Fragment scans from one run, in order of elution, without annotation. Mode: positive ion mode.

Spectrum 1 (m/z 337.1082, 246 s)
strong (>30%): 337.104
medium (5-30%): 100.011 157.103 193.871 259.126 291.081 304.743 310.070 314.067 335.193 335.213
weak (<5%): 93.042 106.041 130.062 195.094 208.039 217.192 225.080 230.027 257.015 270.055 274.135

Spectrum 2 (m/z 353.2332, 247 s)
strong (>30%): 353.230
medium (5-30%): 110.067 351.215
weak (<5%): 117.119 132.115 156.073 159.070 161.058 165.123 174.106 187.097 195.103 207.154 234.990 235.123 241.181 265.153 270.169 285.169 285.241 321.129 321.717 330.204 335.223 336.182 337.167 342.691 351.175

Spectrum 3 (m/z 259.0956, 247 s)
strong (>30%): 259.096
medium (5-30%): 101.059 105.036 109.101 135.115 155.007 157.103 164.079 165.052 188.033 194.085 197.149 199.167 217.083 218.069 241.197 257.254

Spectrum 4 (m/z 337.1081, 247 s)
strong (>30%): 337.106
medium (5-30%): 123.083 129.073 143.071 155.066 165.993 177.038 222.075 277.182 303.231 308.108 324.115
weak (<5%): 97.031 130.066 137.009 153.131 158.973 197.007 215.113 231.126 262.112 293.055 305.177 313.236 335.198

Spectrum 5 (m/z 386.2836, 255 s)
strong (>30%): 386.282
medium (5-30%): 120.054 133.072 149.132 161.103 182.092 183.032 194.090 195.104 205.132 224.136 227.138 236.119 242.065 242.991 276.147 289.150 293.181 294.210 303.196 309.230 317.214 318.718 342.294 343.222 350.197 354.175 361.245

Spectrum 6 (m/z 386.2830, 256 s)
strong (>30%): 386.278
medium (5-30%): 119.061 136.089 148.087 182.090 214.181 250.157 265.143 318.218 329.085 340.279 342.287
weak (<5%): 109.074 116.986 167.107 169.035 187.126 189.111 223.128 255.242 257.251 259.136 289.123 321.115 331.084 351.182 357.152 367.219

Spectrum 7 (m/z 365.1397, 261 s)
strong (>30%): 365.136
weak (<5%): 94.026 97.068 142.987 145.123 163.075 163.111 164.980 165.062 165.100 213.097 218.101 219.074 226.093 263.123 284.708 299.087 301.050 316.072 317.229 343.166 345.186 347.327 349.189 350.238 353.143 362.285 363.200

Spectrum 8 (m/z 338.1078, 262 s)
strong (>30%): 336.250 338.110
medium (5-30%): 107.086 117.968 123.065 147.092 149.134 150.980 162.994 175.149 176.066 183.100 203.141 251.968 268.078 277.096 279.102 293.181 297.154 306.171 308.042 311.188 313.190 319.169 323.217 336.180

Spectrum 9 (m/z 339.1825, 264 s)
strong (>30%): 337.104
medium (5-30%): 105.036 107.053 128.103 149.027 149.093 155.058 163.076 181.083 193.125 193.155 193.927 203.113 239.114 243.050 248.023 249.187 268.094 275.216 277.070 279.179 281.082 286.115 318.157 321.208 323.196 335.198 337.221

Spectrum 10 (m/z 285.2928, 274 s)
strong (>30%): 240.230 285.289
medium (5-30%): 101.889 106.086 109.060 109.099 111.043 111.117 120.952 129.052 131.105 133.100 149.054 149.127 163.065 185.081 197.018 207.085 209.133 229.156 241.236 251.200 256.238 265.175 267.190 269.261 270.277 283.200

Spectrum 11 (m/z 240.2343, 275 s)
strong (>30%): 240.231
medium (5-30%): 95.962 105.035 113.129 126.971 163.077 164.078 223.172
weak (<5%): 131.038 171.138 218.081

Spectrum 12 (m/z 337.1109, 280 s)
strong (>30%): 335.179 335.221
medium (5-30%): 143.997 151.066 157.021 165.100 182.090 189.100 212.036 215.038 219.207 222.077 237.018 239.249 245.137 246.157 257.966 261.134 263.240 277.083 277.116 289.164 293.137 294.285 298.156 310.136 317.282 320.143

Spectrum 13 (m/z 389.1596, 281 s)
strong (>30%): 389.158
medium (5-30%): 91.052 121.029 137.091 145.068 149.024 151.066 155.106 167.037 177.101 184.983 212.033 227.066 233.077 251.145 263.175 267.145 319.098 331.046 334.212 336.073 357.235 366.677 387.166 387.255 387.303

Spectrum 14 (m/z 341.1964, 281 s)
strong (>30%): 163.075
medium (5-30%): 91.052 105.033 105.066 113.062 123.083 133.104 164.076 167.071 173.087 211.128 215.075 220.126 221.107 240.230 267.229 269.177 273.191 277.205 289.182 307.104 307.156 325.201 326.195 327.208 339.110 339.205 341.193

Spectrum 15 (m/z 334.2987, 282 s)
strong (>30%): 149.059 298.270 316.283
medium (5-30%): 98.060 105.033 120.066 129.050 150.064 176.074 227.132 233.225 238.253 241.234 245.119 249.142 251.240 262.070 262.255 264.244 279.195 280.263 281.267 299.276 300.054 311.186 317.218 317.286 332.317

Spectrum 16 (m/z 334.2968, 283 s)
strong (>30%): 105.032 149.058 150.061 298.276 334.298
medium (5-30%): 95.053 97.967 104.966 106.038 118.078 135.119 144.095 151.097 191.135 234.234 241.076 252.249 261.124 276.907 291.169 309.076 311.186 313.190 316.285 317.108 317.174 319.222 332.323

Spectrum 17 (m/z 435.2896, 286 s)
strong (>30%): 121.039 139.049 149.027 337.200 433.261
medium (5-30%): 99.070 109.101 134.097 163.070 179.108 184.057 185.097 189.125 191.071 197.021 205.161 214.204 215.096 225.116 237.180 285.124 290.145 308.143 311.198 321.243 353.266 372.187 397.235

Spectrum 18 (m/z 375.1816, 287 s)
strong (>30%): 375.178
medium (5-30%): 110.031 115.058 137.100 146.119 149.095 155.056 161.131 162.119 183.100 193.125 225.110 237.101 270.198 271.147 321.154 321.200 329.168 337.103 337.207 344.143 356.135 373.157

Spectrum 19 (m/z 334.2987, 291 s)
strong (>30%): 316.285 334.294
medium (5-30%): 105.031 133.088 145.020 149.013 149.059 150.062 161.111 176.100 190.130 195.122 198.102 223.074 232.167 238.262 239.193 242.254 288.234 291.175 292.269 293.167 298.274 304.239 317.286 318.281 319.193 328.151

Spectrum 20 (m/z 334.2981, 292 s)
strong (>30%): 105.033 149.059 316.282 332.315
medium (5-30%): 130.068 150.064 173.115 191.019 208.174 234.228 235.002 237.214 242.080 247.262 262.037 268.238 270.278 280.959 298.265 300.271 315.232 317.283

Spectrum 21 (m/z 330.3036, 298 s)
strong (>30%): 149.060 294.279 295.281
medium (5-30%): 91.050 105.034 109.104 150.063 211.207 262.261 264.267 275.196 276.268 277.248 302.183 311.219 312.286 313.290
weak (<5%): 96.997 114.138 124.072 155.145 163.075 165.123 213.149 217.118 275.173 276.084 301.102

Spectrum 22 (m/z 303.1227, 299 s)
strong (>30%): 303.121
medium (5-30%): 107.085 111.085 119.085 131.105 149.061 149.127 183.100 184.078 199.111 232.112 233.845 237.131 239.104 239.196 256.181 260.184 274.174 297.191 301.154

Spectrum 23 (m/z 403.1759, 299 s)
strong (>30%): 403.173
medium (5-30%): 92.056 107.085 112.922 121.101 129.066 139.035 180.089 184.067 185.043 199.103 221.136 230.141 286.185 286.919 316.125 352.157 360.203
weak (<5%): 401.219

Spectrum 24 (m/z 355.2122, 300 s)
strong (>30%): 355.208
medium (5-30%): 106.039 139.107 141.115 167.104 177.091 179.113 196.017 207.099 211.093 211.116 213.053 268.174 283.109 299.204 303.047 323.167 325.053 337.229 338.954 339.172 353.184 353.221 353.260 353.296

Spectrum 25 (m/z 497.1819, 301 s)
strong (>30%): 497.177
medium (5-30%): 107.085 126.980 149.059 153.126 161.101 163.063 229.099 232.130 241.132 261.111 265.176 277.036 280.130 285.104 288.191 292.201 331.122 343.119 381.157 407.212 428.188 435.212 437.259 445.296 455.296 463.305 494.253

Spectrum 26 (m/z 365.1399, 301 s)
strong (>30%): 365.135
medium (5-30%): 348.252
weak (<5%): 91.058 103.993 105.032 105.070 115.069 132.024 142.043 167.001 170.079 199.016 217.195 224.142 243.104 250.144 256.142 258.228 267.158 267.262 283.139 305.249 316.910 323.074 327.122 343.155 349.258 363.225

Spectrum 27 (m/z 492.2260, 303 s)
strong (>30%): 105.033 149.059 193.087
medium (5-30%): 106.039 117.090 137.096 142.949 149.020 163.075 193.047 194.082 204.987 212.100 225.164 237.079 265.109 266.115 285.073 304.139 311.226 319.194 341.097 344.125 349.100 393.215 471.302 475.206 489.259

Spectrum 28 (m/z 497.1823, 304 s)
strong (>30%): 497.178
medium (5-30%): 261.110
weak (<5%): 105.077 112.091 141.051 141.070 153.057 163.147 169.157 177.128 179.145 189.035 225.212 257.838 279.159 291.132 291.196 298.042 327.172 345.059 350.182 361.211 374.694 450.472 461.285 470.733 477.326 489.299

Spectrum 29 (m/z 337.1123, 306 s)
strong (>30%): 335.221
medium (5-30%): 104.106 137.098 197.024 217.119 219.145 220.182 243.140 257.181 293.062 293.126 301.879 303.224 317.172 321.186 321.218 335.122 335.191 335.304

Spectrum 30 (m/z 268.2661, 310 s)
strong (>30%): 268.263
medium (5-30%): 178.055 227.081 236.087
weak (<5%): 91.058 98.973 105.072 107.079 108.053 109.099 123.116 128.989 135.078 143.003 154.042 156.041 169.049 170.071 181.133 185.010 205.073 211.205 221.148 228.079 233.201 245.044 245.099 254.100

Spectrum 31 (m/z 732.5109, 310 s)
strong (>30%): 316.321 318.299
medium (5-30%): 110.104 119.085 161.970 168.088 169.035 177.055 185.010 189.092 247.059 254.285 264.264 282.279 300.291 317.326 319.189 319.301 320.305 351.221 437.193 438.199 600.612
weak (<5%): 98.970 121.103 151.112 178.056 217.896

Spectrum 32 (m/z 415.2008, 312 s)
strong (>30%): 119.085
medium (5-30%): 103.056 107.091 109.101 109.124 117.072 119.029 120.091 135.079 147.077 149.064 157.120 191.140 207.136 257.190 281.131 290.167 292.119 296.273 343.177 359.169 362.292 367.195 369.194 397.202 401.211 407.682 413.324

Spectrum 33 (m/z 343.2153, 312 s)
strong (>30%): 105.033 163.075
medium (5-30%): 106.037 107.055 119.085 135.115 141.127 154.025 155.109 171.096 175.109 190.113 196.104 222.048 249.101 277.212 283.123 291.198 303.186 304.083 308.286 309.213 311.211 317.207 318.924 325.198 326.202 341.260

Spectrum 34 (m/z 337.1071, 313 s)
strong (>30%): 335.218 337.105
weak (<5%): 105.068 117.074 119.046 119.085 126.989 131.070 154.089 177.171 196.023 213.091 259.160 277.070 279.099 279.219 293.198 303.162 307.223 312.902 314.148 334.209 335.317

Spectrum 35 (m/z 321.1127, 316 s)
strong (>30%): 321.108
medium (5-30%): 115.062 136.112 139.121 166.085 181.115 201.032 201.089 203.186 208.102 224.049 229.195 233.170 267.099 277.096 280.106 288.163 302.297 319.191

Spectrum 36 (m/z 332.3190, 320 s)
strong (>30%): 105.034 149.059 314.305 332.315
medium (5-30%): 121.099 150.062 172.115 173.138 207.131 209.122 211.079 241.231 242.037 277.213 279.278 281.262 284.307 296.296 315.303 330.128 330.300
weak (<5%): 106.035 123.118 128.987 259.161 269.079 281.216 293.189

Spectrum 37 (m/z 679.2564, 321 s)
strong (>30%): 337.103 365.135
medium (5-30%): 149.059 163.074 194.154 201.089 334.096 338.109 339.116 344.312 362.318 363.326 365.230 366.141 367.144 546.292 547.320 679.265
weak (<5%): 105.036 195.003 223.149 230.980 267.067 363.702 368.186 398.766 521.738 522.174

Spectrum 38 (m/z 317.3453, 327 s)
strong (>30%): 149.059
medium (5-30%): 105.034 123.114 150.062 175.144 245.223 263.239
weak (<5%): 106.035 137.093 147.115 149.119 165.128 203.093 298.313

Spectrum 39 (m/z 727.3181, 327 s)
strong (>30%): 727.318
medium (5-30%): 104.062 107.081 109.101 116.061 131.086 133.104 143.085 147.082 151.110 164.955 165.031 171.123 210.026 213.954 225.163 226.168 243.177 244.118 244.177 331.148 337.104 339.240 343.170 566.185 572.300 574.290 599.809

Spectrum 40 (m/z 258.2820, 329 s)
strong (>30%): 258.278
medium (5-30%): 163.075 240.267
weak (<5%): 105.032 111.083 124.049 149.129 177.165 181.150 183.173 196.915 207.171 219.107 241.215 241.247 242.040

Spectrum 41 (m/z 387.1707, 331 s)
strong (>30%): 159.075 305.110 323.117 341.130 369.271
medium (5-30%): 106.069 113.072 114.051 129.062 136.919 172.938 189.130 192.862 227.126 251.132 272.836 296.870 307.121 342.130 343.123 344.121 347.146 359.141 367.240 367.885 370.273 371.238 379.168

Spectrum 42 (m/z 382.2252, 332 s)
strong (>30%): 177.090 243.160
medium (5-30%): 105.033 111.119 123.047 125.096 135.117 136.923 151.078 176.935 178.094 193.086 195.053 213.145 244.150 249.183 265.182 279.039 293.188 299.156 331.220 334.161 341.287 346.279 347.185 348.191 365.171 365.280

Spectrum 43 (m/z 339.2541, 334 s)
strong (>30%): 337.105
medium (5-30%): 337.238 337.278
weak (<5%): 97.997 212.076 223.098 231.222 246.197 291.189 299.166 311.209 317.178 323.127 324.183 335.199

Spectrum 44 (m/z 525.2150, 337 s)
strong (>30%): 143.109 145.099 149.098 153.025 154.070 159.080 203.096 221.150 223.145 247.919 261.118 277.218 305.110 364.259 391.305 395.315 399.676 407.281 408.682 421.194 436.233 444.306 461.780 471.310 485.795 499.001 508.453 522.770

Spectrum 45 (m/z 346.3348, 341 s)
strong (>30%): 149.060 163.076 328.320 346.330
medium (5-30%): 105.035 106.041 119.050 123.116 150.064 153.126 164.076 165.078 187.139 208.116 211.246 213.155 251.110 261.928 280.306 293.280 310.101 310.305 311.198 311.323 312.726 327.233 329.324 330.316

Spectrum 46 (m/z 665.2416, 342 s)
strong (>30%): 337.106 351.120 352.121
medium (5-30%): 109.103 126.103 127.977 135.075 154.011 165.093 183.095 194.914 199.120 223.178 234.966 273.313 316.330 318.179 335.209 336.156 338.111 338.172 344.169 350.234 448.238 504.203 624.435 638.686 663.379

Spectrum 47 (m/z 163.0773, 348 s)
strong (>30%): 105.033 163.074
medium (5-30%): 106.036 136.089 141.096 160.995
weak (<5%): 100.988 121.971 135.045

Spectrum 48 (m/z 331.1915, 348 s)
strong (>30%): 105.035 149.060 331.188
medium (5-30%): 106.033 116.069 125.129 150.062 163.075 171.141 189.160 203.107 235.206 254.008 254.186 268.889 283.029 285.177 289.150 290.160 311.201 312.328 313.693
weak (<5%): 217.180 244.170 270.241 329.254

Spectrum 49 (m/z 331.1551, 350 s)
strong (>30%): 149.060 331.151
medium (5-30%): 105.034 109.971 113.096 150.062 160.972 189.165 197.127 201.159 223.098 225.854 226.949 227.171 245.103 263.136 279.238 285.174 291.189 293.170 307.062 309.188 311.135 313.123 313.271 329.078 329.213 329.236

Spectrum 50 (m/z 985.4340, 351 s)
strong (>30%): 985.420
medium (5-30%): 96.085 129.075 143.084 147.111 155.093 161.134 179.084 184.124 193.102 200.117 221.133 237.168 270.156 303.144 303.199 304.215 363.230 416.749 463.256 562.180 574.814 687.330 865.365 866.380 981.485 982.478 983.485

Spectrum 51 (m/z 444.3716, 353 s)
strong (>30%): 444.367
medium (5-30%): 115.054 117.082 125.105 163.074 181.155 189.125 321.211 359.030 361.283 364.259 399.080 402.152 405.209 424.391 433.753 441.364
weak (<5%): 105.072 201.148 228.136 231.171 273.211 274.128 287.172 307.156 387.123 412.284 428.509

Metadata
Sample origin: Homo sapiens
Instrument: maXis
Study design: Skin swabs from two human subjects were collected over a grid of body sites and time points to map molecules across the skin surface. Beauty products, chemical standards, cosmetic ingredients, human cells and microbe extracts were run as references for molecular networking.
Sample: material: skin swab
Dataset: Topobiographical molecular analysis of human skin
